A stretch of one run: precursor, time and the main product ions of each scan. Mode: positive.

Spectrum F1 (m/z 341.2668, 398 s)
159.079|5.4; 223.099|9.7; 257.044|4.8; 339.282|11.9; 341.264|100.0.

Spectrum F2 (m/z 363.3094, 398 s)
107.049|38.7; 125.055|32.9; 133.087|75.2; 159.116|25.6; 177.108|26.3; 195.120|100.0; 361.120|24.8.

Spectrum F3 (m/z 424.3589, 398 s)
123.043|10.7; 133.082|20.4; 177.110|12.6; 239.143|13.1; 247.104|16.7; 255.070|11.5; 292.295|14.9; 324.352|20.4; 364.323|14.1; 380.201|14.7; 399.355|13.1; 407.334|100.0; 408.335|42.1; 409.243|14.9; 424.356|14.7.

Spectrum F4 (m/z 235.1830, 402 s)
86.099|12.6; 217.104|2.0; 235.182|100.0.

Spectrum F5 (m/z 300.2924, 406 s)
175.151|7.1; 180.036|8.6; 203.177|10.3; 239.233|2.6; 263.236|9.1; 265.141|7.9; 282.274|7.3; 284.113|3.8; 300.288|100.0.

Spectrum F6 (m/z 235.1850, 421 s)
86.095|100.0; 194.994|22.8.

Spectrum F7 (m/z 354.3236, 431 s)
85.097|9.1; 107.051|10.2; 111.061|9.5; 111.120|7.7; 113.082|7.7; 115.061|13.9; 123.118|16.0; 131.087|17.5; 132.105|11.4; 185.087|7.2; 291.198|7.5; 310.311|8.1; 313.296|27.1; 331.300|100.0; 332.298|11.1; 332.324|20.0; 337.263|10.0; 339.293|8.6.

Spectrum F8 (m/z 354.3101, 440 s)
95.021|10.8; 99.044|8.7; 107.054|9.3; 111.115|14.6; 113.079|15.6; 132.084|8.3; 162.097|9.9; 165.044|9.3; 217.195|8.5; 230.135|8.2; 286.050|8.3; 313.291|25.0; 314.287|9.0; 315.308|8.8; 331.305|100.0; 332.306|44.9; 333.301|20.8; 349.313|26.7.

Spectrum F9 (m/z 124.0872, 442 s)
123.092|12.4; 123.115|5.8; 124.040|8.8; 124.086|100.0.

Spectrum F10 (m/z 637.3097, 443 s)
117.091|36.8; 175.151|20.3; 177.112|18.8; 203.127|16.2; 233.169|16.2; 239.043|15.9; 295.115|17.2; 337.016|22.9; 338.026|47.8; 393.066|21.1; 393.085|24.4; 427.248|17.0; 525.175|56.1; 581.238|100.0; 582.247|45.8; 583.228|15.4; 635.430|30.6; 635.503|15.7.

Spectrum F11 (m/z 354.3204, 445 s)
95.008|6.6; 99.061|8.9; 101.041|5.3; 111.119|4.1; 131.089|6.7; 201.019|3.9; 203.172|5.3; 230.136|4.7; 249.190|3.2; 253.290|4.0; 301.255|2.9; 313.294|27.4; 317.277|3.8; 320.311|3.3; 331.302|71.5; 332.307|14.9; 337.286|3.6; 354.322|100.0.

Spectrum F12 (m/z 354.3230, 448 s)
93.034|5.5; 111.120|5.5; 139.079|4.7; 139.150|4.8; 254.145|4.1; 295.278|4.8; 313.291|19.9; 331.303|100.0; 332.303|23.9; 349.320|8.3.

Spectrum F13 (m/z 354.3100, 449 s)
97.048|7.5; 103.038|6.0; 103.055|4.3; 117.074|5.9; 131.088|5.8; 139.151|5.0; 227.196|4.8; 230.138|11.7; 250.264|5.1; 257.978|5.4; 262.227|5.9; 313.293|19.3; 314.289|14.6; 331.303|100.0; 332.304|25.7; 333.301|8.4; 349.312|26.6; 351.310|7.9.

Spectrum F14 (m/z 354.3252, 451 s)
89.042|9.7; 95.016|9.9; 117.074|4.4; 129.073|4.0; 131.088|5.0; 149.095|5.1; 163.119|6.5; 167.124|3.3; 209.163|5.5; 239.237|5.1; 261.224|4.5; 313.291|25.0; 331.302|83.3; 332.311|23.8; 333.301|7.9; 337.148|4.4; 349.310|10.8; 354.320|100.0.

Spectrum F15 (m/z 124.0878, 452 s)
123.087|2.6; 124.038|16.1; 124.087|100.0.

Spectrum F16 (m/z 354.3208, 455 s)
77.003|4.2; 78.006|5.1; 85.058|4.5; 99.062|7.6; 118.076|5.3; 131.090|10.4; 133.100|4.2; 154.113|4.8; 183.152|4.3; 193.082|4.5; 231.122|4.2; 313.293|15.6; 314.292|8.2; 331.304|100.0; 332.303|15.6; 333.293|6.2; 349.315|4.8; 354.319|79.7.

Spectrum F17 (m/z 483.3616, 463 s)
89.058|30.4; 93.069|100.0; 96.086|39.9; 124.042|50.7; 125.097|31.2; 153.088|52.2; 171.102|69.6; 183.142|26.8; 189.119|57.2; 190.116|52.9; 193.091|31.2; 221.077|45.6; 227.133|39.9; 253.138|31.9; 463.397|34.8; 465.350|34.8; 481.274|30.4; 481.352|23.9.

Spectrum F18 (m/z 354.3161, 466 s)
87.027|9.8; 99.064|13.3; 101.040|8.6; 129.073|11.0; 131.089|13.0; 147.086|7.5; 167.187|9.1; 201.163|6.6; 241.249|6.5; 271.180|10.7; 281.189|6.8; 301.265|7.8; 313.292|17.3; 314.303|6.8; 331.303|82.8; 332.304|25.0; 352.226|6.9; 354.319|100.0.

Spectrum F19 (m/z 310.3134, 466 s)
111.117|23.6; 128.110|38.2; 149.136|21.9; 157.125|28.1; 195.168|28.9; 211.172|20.7; 250.105|20.3; 267.171|4.9; 275.272|18.3; 276.207|16.3; 295.304|31.3; 310.310|100.0.

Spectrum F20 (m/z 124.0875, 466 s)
93.040|2.8; 116.976|4.0; 124.086|100.0.

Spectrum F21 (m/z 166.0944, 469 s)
94.065|7.8; 124.087|19.1; 149.060|6.3; 166.097|100.0.

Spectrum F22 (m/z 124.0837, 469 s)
123.094|1.7; 124.037|17.9; 124.086|100.0.

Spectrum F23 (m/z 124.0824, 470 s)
124.036|19.1; 124.086|100.0.

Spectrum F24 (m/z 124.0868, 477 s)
84.042|5.7; 124.086|100.0.

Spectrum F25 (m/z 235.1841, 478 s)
86.094|10.6; 87.098|5.0; 232.056|2.7; 235.181|100.0.

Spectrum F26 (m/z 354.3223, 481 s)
77.003|4.4; 95.021|4.6; 99.062|10.7; 101.039|4.5; 111.115|6.8; 119.049|4.6; 131.095|5.9; 158.972|6.4; 161.112|4.6; 171.117|5.1; 251.281|6.4; 313.296|19.4; 331.305|100.0; 332.305|24.5; 333.303|4.8; 334.305|5.4; 349.315|6.6; 354.318|99.8.

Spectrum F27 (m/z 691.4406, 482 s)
187.090|2.6; 209.080|9.3; 210.073|2.9; 211.094|3.6; 241.212|3.3; 435.201|3.0; 437.209|3.7; 503.338|3.3; 503.373|4.2; 505.341|8.4; 506.359|3.6; 533.375|2.5; 618.449|3.3; 674.485|3.3; 688.482|2.8; 689.446|5.1; 689.526|2.5; 691.438|100.0.

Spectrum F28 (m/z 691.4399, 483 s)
133.090|2.4; 162.101|3.5; 209.081|6.4; 211.100|4.0; 225.112|3.6; 227.132|4.6; 397.225|2.5; 415.234|2.7; 416.234|5.0; 435.200|5.7; 436.202|4.0; 437.217|4.9; 483.364|4.2; 505.352|11.5; 654.486|2.6; 689.422|3.8; 689.465|6.2; 691.443|100.0.

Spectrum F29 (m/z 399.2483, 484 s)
136.122|6.9; 137.136|8.7; 152.111|9.9; 165.169|7.7; 171.101|12.8; 181.103|8.7; 189.117|9.7; 199.187|7.2; 329.167|5.2; 383.337|6.6; 399.246|100.0.

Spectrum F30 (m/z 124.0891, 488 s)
107.060|2.9; 124.086|100.0.

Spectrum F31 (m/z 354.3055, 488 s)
102.043|5.6; 114.078|4.6; 117.072|5.4; 127.091|4.2; 129.071|9.2; 131.089|8.3; 161.102|4.6; 269.246|4.0; 285.273|4.3; 313.293|13.5; 331.303|100.0; 332.311|14.6; 333.301|4.8.

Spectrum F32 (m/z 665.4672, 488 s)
101.068|2.5; 157.103|2.4; 177.091|2.5; 177.113|2.5; 211.093|3.0; 240.234|2.8; 308.210|2.6; 309.223|2.4; 409.230|5.8; 409.378|2.7; 446.278|2.6; 455.368|3.2; 477.347|3.1; 483.375|4.2; 643.588|4.8; 644.584|2.9; 663.444|14.6; 665.462|100.0.

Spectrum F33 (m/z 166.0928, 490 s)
124.081|100.0; 148.085|56.8.

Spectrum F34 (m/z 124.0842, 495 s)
124.036|13.3; 124.087|100.0; 124.205|1.6.

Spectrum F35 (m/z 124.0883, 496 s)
123.092|5.8; 123.965|1.3; 124.039|10.1; 124.088|100.0; 124.138|1.3; 124.161|0.9.

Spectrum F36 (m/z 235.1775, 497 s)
86.094|17.5; 194.110|5.8; 194.131|5.2; 235.181|100.0.

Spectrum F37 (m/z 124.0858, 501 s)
106.030|2.2; 124.086|100.0.

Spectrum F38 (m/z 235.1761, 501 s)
86.095|100.0; 87.098|28.3; 175.099|10.2; 191.140|14.1; 207.148|7.6.

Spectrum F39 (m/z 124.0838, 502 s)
123.089|2.7; 124.038|14.1; 124.087|100.0.

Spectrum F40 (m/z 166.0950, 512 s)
123.129|3.9; 124.089|12.7; 125.090|4.6; 139.124|3.1; 149.065|2.4; 151.012|3.7; 166.098|100.0.

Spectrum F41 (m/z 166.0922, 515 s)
83.060|25.7; 124.088|100.0; 125.067|12.4; 125.073|20.6.

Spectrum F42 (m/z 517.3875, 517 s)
84.080|11.1; 101.059|7.3; 105.066|7.7; 124.087|8.1; 211.093|7.5; 212.133|5.4; 233.113|45.4; 234.123|6.9; 235.134|9.8; 237.089|7.3; 253.042|6.2; 329.166|8.7; 418.331|6.7; 428.346|7.5; 459.247|6.3; 515.359|9.5; 515.442|8.7; 517.389|100.0.

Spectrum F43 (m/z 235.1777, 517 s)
86.095|100.0; 87.097|22.9; 135.064|13.9; 164.125|10.6.

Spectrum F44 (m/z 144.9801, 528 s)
84.056|26.5; 103.954|11.9; 104.049|19.2; 121.966|75.8; 131.963|11.5; 144.983|100.0.

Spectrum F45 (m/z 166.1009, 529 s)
124.086|22.1; 125.082|5.2; 138.103|6.1; 166.098|100.0.

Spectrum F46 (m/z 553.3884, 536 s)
95.082|9.1; 212.040|8.8; 245.231|5.2; 267.122|5.4; 280.268|7.4; 297.078|5.9; 312.172|8.1; 313.176|24.2; 323.151|6.9; 331.166|8.2; 358.262|7.8; 391.246|5.4; 423.197|6.3; 535.436|5.8; 550.624|18.6; 551.358|21.5; 551.630|10.2; 553.394|100.0.

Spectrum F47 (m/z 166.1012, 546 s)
124.089|16.5; 124.148|1.0; 125.087|6.2; 139.058|3.4; 149.089|3.0; 166.098|100.0.

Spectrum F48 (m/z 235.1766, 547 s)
86.095|12.9; 87.103|2.3; 135.094|1.3; 148.006|1.4; 176.080|1.1; 190.013|0.6; 191.093|1.6; 192.105|1.7; 235.180|100.0.

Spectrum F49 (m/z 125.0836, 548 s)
107.060|4.4; 116.968|2.7; 125.086|100.0.

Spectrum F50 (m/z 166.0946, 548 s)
124.047|2.6; 124.086|26.3; 125.072|4.3; 125.094|4.2; 148.086|3.5; 166.097|100.0.

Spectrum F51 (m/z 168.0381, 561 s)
124.047|15.0; 124.082|18.0; 125.086|31.5; 151.014|100.0; 151.108|6.5; 152.010|64.0; 153.003|28.5; 168.038|77.0.

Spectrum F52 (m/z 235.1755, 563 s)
86.096|19.3; 87.095|1.4; 177.100|1.4; 192.902|1.7; 235.179|100.0.

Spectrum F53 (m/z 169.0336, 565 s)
109.002|23.4; 151.012|27.5; 152.006|64.1; 169.034|100.0.

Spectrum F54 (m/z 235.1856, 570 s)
86.097|100.0; 87.976|10.4.

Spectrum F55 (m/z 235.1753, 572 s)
86.096|100.0; 87.099|11.2; 178.062|12.5.

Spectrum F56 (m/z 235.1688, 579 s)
86.095|100.0; 87.099|18.3; 190.014|13.3.

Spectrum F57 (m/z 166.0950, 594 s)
124.090|14.1; 125.093|5.4; 126.074|3.0; 148.098|2.9; 151.012|5.0; 166.099|100.0.

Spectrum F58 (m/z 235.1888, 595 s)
86.096|100.0; 159.081|18.2; 168.034|13.5; 169.030|35.1; 191.004|4.6.

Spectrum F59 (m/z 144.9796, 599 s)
85.037|18.4; 103.955|8.4; 121.967|81.8; 131.959|6.5; 144.983|100.0.

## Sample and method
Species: Homo sapiens
MS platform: maXis
Preparation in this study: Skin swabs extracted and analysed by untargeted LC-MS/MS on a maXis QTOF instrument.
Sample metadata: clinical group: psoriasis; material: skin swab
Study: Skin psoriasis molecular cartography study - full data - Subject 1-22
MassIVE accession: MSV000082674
